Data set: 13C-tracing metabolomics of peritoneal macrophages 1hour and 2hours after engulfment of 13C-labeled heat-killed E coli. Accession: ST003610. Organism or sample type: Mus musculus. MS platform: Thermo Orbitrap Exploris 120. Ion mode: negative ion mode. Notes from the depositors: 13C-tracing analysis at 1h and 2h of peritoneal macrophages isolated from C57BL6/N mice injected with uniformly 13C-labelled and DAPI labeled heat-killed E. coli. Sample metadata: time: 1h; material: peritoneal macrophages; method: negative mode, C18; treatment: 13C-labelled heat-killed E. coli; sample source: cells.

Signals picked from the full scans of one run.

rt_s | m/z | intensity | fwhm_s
102 | 143.916 | 2.6e5 | 8
102 | 273.098 | 2.3e5 | 1
103 | 259.119 | 2.9e5 | 1
103 | 375.039 | 9.5e4 | 1
103 | 106.041 | 8.5e4 | 5
103 | 85.029 | 1.9e5 | 2
103 | 261.134 | 5.1e5 | 1
103 | 213.012 | 1.2e5 | 1
104 | 217.003 | 2.2e5 | 46
104 | 185.028 | 2.0e5 | 1
104 | 360.239 | 9.4e4 | 1
104 | 389.182 | 6.2e4 | 2
104 | 168.989 | 4.9e5 | 1
104 | 232.975 | 1.4e5 | 62
104 | 178.067 | 1.1e5 | 2
104 | 273.134 | 8.8e4 | 8
104 | 163.953 | 7.8e4 | 43
104 | 231.124 | 6.7e4 | 2
104 | 256.155 | 5.7e4 | 2
104 | 236.971 | 3.5e5 | 65
104 | 182.010 | 2.7e5 | 2
104 | 187.010 | 1.0e5 | 4
104 | 207.942 | 7.9e4 | 13
105 | 212.979 | 5.6e5 | 1
105 | 157.087 | 1.3e5 | 8
105 | 183.005 | 1.0e5 | 2
105 | 209.095 | 8.3e4 | 1
105 | 112.986 | 5.4e5 | 5
105 | 145.043 | 4.5e5 | 2
105 | 361.150 | 3.6e5 | 1
105 | 243.124 | 1.8e5 | 6
105 | 287.150 | 1.6e5 | 2
105 | 159.103 | 1.3e5 | 3
105 | 185.075 | 1.2e5 | 2
105 | 241.996 | 1.2e5 | 1
105 | 171.066 | 1.1e5 | 4
105 | 213.015 | 1.0e5 | 2
105 | 231.160 | 7.9e4 | 2
105 | 160.939 | 6.3e4 | 44
105 | 238.969 | 5.4e4 | 66
105 | 192.049 | 5.4e4 | 1
105 | 173.118 | 3.6e5 | 5
105 | 183.103 | 2.6e5 | 3
105 | 100.934 | 1.3e5 | 10
105 | 403.197 | 1.0e5 | 2
105 | 275.150 | 7.0e4 | 6
105 | 177.903 | 5.3e4 | 6
105 | 214.145 | 4.7e5 | 1
105 | 201.026 | 1.4e5 | 10
105 | 297.171 | 1.3e5 | 1
105 | 192.083 | 1.0e5 | 2
105 | 115.921 | 1.0e5 | 8
105 | 295.122 | 9.4e4 | 1
105 | 280.000 | 7.5e4 | 10
105 | 213.880 | 6.5e4 | 5
105 | 341.161 | 6.0e4 | 2
105 | 461.167 | 5.6e4 | 2
106 | 207.106 | 3.7e5 | 1
106 | 165.056 | 1.4e5 | 2
106 | 213.113 | 8.5e4 | 6
106 | 173.037 | 7.3e4 | 2
106 | 257.139 | 1.1e5 | 6
106 | 206.944 | 5.4e4 | 14
106 | 234.064 | 1.6e5 | 2
106 | 239.129 | 1.4e5 | 2
106 | 227.041 | 1.1e5 | 3
106 | 269.140 | 8.6e4 | 10
106 | 197.020 | 7.2e4 | 2
106 | 213.026 | 5.9e4 | 2
107 | 236.096 | 3.1e5 | 1
107 | 168.103 | 9.2e4 | 2
107 | 211.098 | 9.1e4 | 3
107 | 201.077 | 8.1e4 | 6
107 | 181.087 | 7.0e4 | 5
107 | 80.917 | 4.5e5 | 7
107 | 101.024 | 2.5e5 | 17
107 | 115.076 | 2.0e5 | 8
107 | 245.139 | 1.9e5 | 4
107 | 85.029 | 1.7e5 | 2
107 | 247.072 | 8.6e4 | 3
107 | 255.124 | 7.1e4 | 6
107 | 235.979 | 5.6e4 | 41
107 | 185.082 | 3.3e5 | 3
107 | 417.213 | 2.1e5 | 2
107 | 241.574 | 1.8e5 | 2
107 | 262.033 | 1.2e5 | 6
107 | 331.140 | 1.1e5 | 4
107 | 483.152 | 9.4e4 | 2
107 | 87.045 | 8.6e4 | 14
107 | 144.923 | 7.2e4 | 15
107 | 253.047 | 7.2e4 | 1
107 | 244.023 | 6.9e4 | 4
107 | 483.164 | 5.9e4 | 2
107 | 157.069 | 5.4e4 | 3
107 | 134.895 | 6.2e5 | 3
107 | 189.077 | 2.8e5 | 2
107 | 87.009 | 2.7e5 | 5
107 | 281.143 | 2.3e5 | 2
107 | 380.051 | 1.5e5 | 4
107 | 343.140 | 1.3e5 | 5
107 | 290.028 | 1.2e5 | 7
107 | 283.119 | 1.2e5 | 7
107 | 217.010 | 1.1e5 | 2
107 | 317.124 | 1.0e5 | 3
107 | 172.106 | 8.4e4 | 6
107 | 319.140 | 6.1e4 | 5
107 | 687.272 | 5.7e4 | 2
107 | 262.026 | 5.6e4 | 6
108 | 497.167 | 6.2e5 | 2
108 | 249.078 | 3.7e5 | 2
108 | 519.149 | 2.6e5 | 2
108 | 322.000 | 2.3e5 | 6
108 | 239.071 | 2.1e5 | 1
108 | 357.977 | 2.0e5 | 6
108 | 300.048 | 2.0e5 | 4
108 | 289.129 | 1.3e5 | 3
108 | 289.166 | 8.8e4 | 4
108 | 199.098 | 6.8e4 | 8
108 | 197.082 | 5.9e4 | 5
108 | 120.032 | 3.0e5 | 16
108 | 163.840 | 2.3e5 | 12
108 | 363.060 | 1.7e5 | 4
108 | 367.032 | 1.5e5 | 5
108 | 434.991 | 1.2e5 | 4
108 | 175.080 | 1.1e5 | 4
108 | 303.145 | 9.2e4 | 4
108 | 356.016 | 7.9e4 | 4
108 | 377.076 | 7.9e4 | 5
108 | 223.101 | 6.7e4 | 5
108 | 236.977 | 6.4e4 | 64
108 | 294.065 | 6.2e4 | 1
108 | 389.146 | 5.9e4 | 2
108 | 126.965 | 5.1e5 | 7
108 | 80.917 | 4.9e5 | 7
108 | 257.103 | 4.1e5 | 4
108 | 255.088 | 4.1e5 | 2
108 | 359.974 | 1.0e5 | 6
108 | 279.127 | 9.9e4 | 4
108 | 363.166 | 9.1e4 | 2
108 | 271.119 | 8.9e4 | 6
108 | 482.254 | 8.1e4 | 4
108 | 562.085 | 7.0e4 | 3
108 | 209.085 | 6.5e4 | 2
108 | 227.092 | 6.4e4 | 5
108 | 484.108 | 5.9e4 | 3
108 | 377.085 | 5.4e4 | 3
108 | 308.993 | 5.3e4 | 5
108 | 302.073 | 5.1e5 | 6
108 | 267.073 | 3.7e5 | 5
108 | 300.044 | 3.7e5 | 4
108 | 301.041 | 3.6e5 | 5
108 | 261.026 | 3.5e5 | 8
108 | 301.166 | 3.1e5 | 2
108 | 317.161 | 1.8e5 | 4
108 | 115.040 | 1.7e5 | 19
108 | 321.081 | 1.4e5 | 6
108 | 355.019 | 1.4e5 | 4
108 | 222.067 | 1.2e5 | 5
108 | 416.980 | 1.2e5 | 8
108 | 641.091 | 1.1e5 | 2
108 | 273.127 | 9.1e4 | 2
108 | 301.121 | 8.2e4 | 2
108 | 378.021 | 7.2e4 | 4
108 | 409.988 | 7.1e4 | 5
108 | 511.183 | 6.8e4 | 1
108 | 76.969 | 6.5e4 | 5
108 | 152.968 | 6.3e4 | 5
108 | 205.109 | 6.2e4 | 4
108 | 408.990 | 6.0e4 | 6
108 | 305.124 | 5.9e4 | 3
108 | 379.018 | 5.8e4 | 4
108 | 118.016 | 5.6e4 | 13
108 | 425.203 | 5.3e4 | 4
109 | 194.906 | 3.7e5 | 7
109 | 241.145 | 3.0e5 | 7
109 | 278.055 | 2.3e5 | 5
109 | 242.078 | 1.7e5 | 6
109 | 242.074 | 1.3e5 | 6
109 | 259.192 | 1.3e5 | 2
109 | 119.947 | 1.2e5 | 14
109 | 331.972 | 1.1e5 | 3
109 | 521.119 | 1.0e5 | 3
109 | 297.134 | 9.7e4 | 3
109 | 167.834 | 9.4e4 | 9
109 | 262.096 | 8.1e4 | 2
109 | 427.219 | 5.9e4 | 4
109 | 159.066 | 5.5e4 | 6
109 | 436.988 | 5.4e4 | 4
109 | 121.030 | 3.9e5 | 5
109 | 259.155 | 1.3e5 | 2
109 | 197.118 | 8.8e4 | 10
109 | 195.906 | 6.6e4 | 4
109 | 71.014 | 6.2e4 | 9
109 | 319.176 | 6.2e4 | 4
109 | 291.145 | 6.1e4 | 6
109 | 235.137 | 5.9e4 | 2
109 | 229.145 | 5.4e5 | 2
109 | 431.229 | 4.0e5 | 2
109 | 377.022 | 3.3e5 | 5
109 | 129.056 | 1.7e5 | 19
